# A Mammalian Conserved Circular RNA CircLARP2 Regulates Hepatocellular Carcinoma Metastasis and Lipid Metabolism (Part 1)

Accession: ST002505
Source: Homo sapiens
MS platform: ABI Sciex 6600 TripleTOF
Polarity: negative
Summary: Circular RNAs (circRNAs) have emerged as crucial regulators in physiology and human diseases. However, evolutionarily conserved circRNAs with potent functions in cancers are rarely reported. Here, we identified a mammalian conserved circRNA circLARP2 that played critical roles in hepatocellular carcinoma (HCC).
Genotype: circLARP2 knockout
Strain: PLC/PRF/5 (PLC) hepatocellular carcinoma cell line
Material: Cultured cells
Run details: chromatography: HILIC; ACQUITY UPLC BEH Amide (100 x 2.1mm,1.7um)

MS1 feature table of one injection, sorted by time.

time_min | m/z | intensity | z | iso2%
11.42 | 119.947 | 1.5e3 | - | -
11.42 | 172.957 | 1.4e3 | - | -
11.43 | 152.035 | 1.9e3 | - | -
11.44 | 220.144 | 2.0e3 | - | -
11.45 | 143.107 | 5.3e3 | - | -
11.45 | 199.169 | 2.7e3 | - | -
11.45 | 129.091 | 2.1e3 | - | -
11.45 | 180.030 | 4.4e3 | - | -
11.45 | 248.971 | 3.5e3 | - | -
11.45 | 136.935 | 1.2e3 | - | -
11.45 | 73.029 | 7.5e3 | - | -
11.45 | 166.016 | 1.2e3 | - | -
11.46 | 134.894 | 1.8e3 | - | -
11.47 | 172.143 | 1.3e3 | - | -
11.48 | 227.202 | 1.6e3 | - | -
11.48 | 141.922 | 1.8e3 | - | -
11.48 | 223.028 | 1.6e3 | - | -
11.48 | 231.941 | 1.5e3 | - | -
11.48 | 119.948 | 1.1e3 | - | -
11.49 | 185.153 | 3.3e3 | - | -
11.49 | 220.148 | 1.8e3 | - | -
11.49 | 172.957 | 2.1e3 | - | -
11.49 | 114.934 | 1.7e3 | - | -
11.50 | 219.175 | 1.7e3 | 1 | -
11.51 | 255.232 | 4.7e3 | - | -
11.51 | 152.034 | 1.7e3 | - | -
11.51 | 166.049 | 1.1e3 | 1 | -
11.51 | 117.928 | 2.0e3 | - | -
11.51 | 154.948 | 2.2e3 | - | -
11.51 | 149.025 | 1.4e3 | - | -
11.51 | 87.009 | 1.1e3 | - | -
11.52 | 250.142 | 1.7e3 | - | -
11.52 | 239.124 | 1.0e3 | - | -
11.52 | 134.893 | 2.0e3 | - | -
11.53 | 89.024 | 1.9e3 | - | -
11.53 | 136.893 | 1.2e3 | - | -
11.54 | 119.016 | 1.2e3 | 1 | -
11.54 | 223.025 | 1.1e3 | - | -
11.55 | 220.147 | 1.9e3 | - | -
11.55 | 141.925 | 1.8e3 | - | -
11.56 | 119.945 | 1.7e3 | - | -
11.56 | 183.004 | 1.4e3 | - | -
11.56 | 227.199 | 1.4e3 | - | -
11.57 | 223.028 | 1.5e3 | - | -
11.58 | 136.936 | 1.4e3 | - | -
11.58 | 185.152 | 2.5e3 | - | -
11.59 | 265.146 | 2.6e3 | - | -
11.59 | 232.922 | 1.4e3 | - | -
11.60 | 219.178 | 1.5e3 | - | -
11.61 | 154.947 | 3.1e3 | - | -
11.61 | 172.956 | 2.2e3 | - | -
11.61 | 134.896 | 1.3e3 | - | -
11.62 | 114.934 | 1.4e3 | - | -
11.63 | 283.266 | 2.3e3 | - | -
11.63 | 219.173 | 1.7e3 | - | -
11.63 | 172.143 | 1.4e3 | - | -
11.63 | 265.152 | 2.0e3 | - | -
11.63 | 152.032 | 1.5e3 | 1 | -
11.63 | 227.205 | 1.0e3 | - | -
11.63 | 233.156 | 2.9e3 | - | -
11.63 | 223.026 | 1.4e3 | - | -
11.64 | 231.944 | 2.2e3 | - | -
11.64 | 172.960 | 2.0e3 | - | -
11.66 | 141.923 | 1.9e3 | - | -
11.66 | 196.010 | 1.5e3 | - | -
11.67 | 241.216 | 1.1e3 | - | -
11.67 | 172.141 | 1.2e3 | - | -
11.69 | 223.028 | 1.2e3 | - | -
11.69 | 136.938 | 1.2e3 | - | -
11.69 | 213.184 | 1.1e3 | - | -
11.69 | 283.263 | 2.7e3 | - | -
11.70 | 135.971 | 3.3e3 | - | -
11.70 | 265.146 | 2.3e3 | - | -
11.70 | 220.147 | 2.0e3 | - | -
11.70 | 232.925 | 1.8e3 | - | -
11.70 | 158.126 | 1.6e3 | - | -
11.70 | 149.025 | 1.2e3 | - | -
11.73 | 138.019 | 2.9e3 | - | -
11.73 | 219.172 | 1.0e3 | - | -
11.75 | 73.028 | 1.1e3 | - | -
11.75 | 223.030 | 1.1e3 | - | -
11.76 | 152.032 | 1.1e3 | - | -
11.76 | 138.018 | 2.6e3 | - | -
11.76 | 265.148 | 2.7e3 | - | -
11.77 | 158.125 | 1.3e3 | - | -
11.77 | 232.925 | 1.3e3 | - | -
11.77 | 227.202 | 1.3e3 | - | -
11.77 | 185.152 | 2.3e3 | - | -
11.79 | 154.947 | 2.1e3 | - | -
11.79 | 220.145 | 1.9e3 | - | -
11.79 | 152.036 | 1.8e3 | - | -
11.79 | 213.186 | 1.3e3 | - | -
11.79 | 232.922 | 1.4e3 | - | -
11.79 | 176.982 | 1.1e3 | - | -
11.80 | 136.938 | 1.1e3 | - | -
11.80 | 119.947 | 1.9e3 | - | -
11.80 | 129.093 | 1.5e3 | - | -
11.80 | 172.143 | 1.6e3 | - | -
11.80 | 114.934 | 1.4e3 | - | -
11.81 | 172.959 | 1.9e3 | - | -
11.81 | 135.971 | 3.7e3 | - | -
11.81 | 152.037 | 1.5e3 | - | -
11.83 | 134.894 | 1.8e3 | - | -
11.83 | 129.090 | 1.1e3 | - | -
11.83 | 250.144 | 2.2e3 | - | -
11.84 | 199.169 | 2.8e3 | - | -
11.84 | 233.155 | 2.8e3 | - | -
11.84 | 248.974 | 2.6e3 | - | -
11.85 | 248.970 | 3.1e3 | 1 | -
11.85 | 227.201 | 1.2e3 | 1 | -
11.85 | 149.023 | 1.1e3 | - | -
11.86 | 232.926 | 1.2e3 | - | -
11.86 | 101.060 | 1.2e3 | - | -
11.86 | 219.173 | 1.4e3 | - | -
11.87 | 149.026 | 1.1e3 | - | -
11.87 | 183.004 | 1.5e3 | - | -
11.89 | 117.927 | 1.9e3 | - | -
11.90 | 220.147 | 1.9e3 | - | -
11.90 | 172.956 | 1.4e3 | - | -
11.92 | 255.230 | 3.0e3 | - | -
11.92 | 204.921 | 1.0e3 | - | -
11.93 | 154.945 | 2.4e3 | - | -
11.95 | 117.930 | 1.5e3 | - | -
11.95 | 248.973 | 2.7e3 | - | -
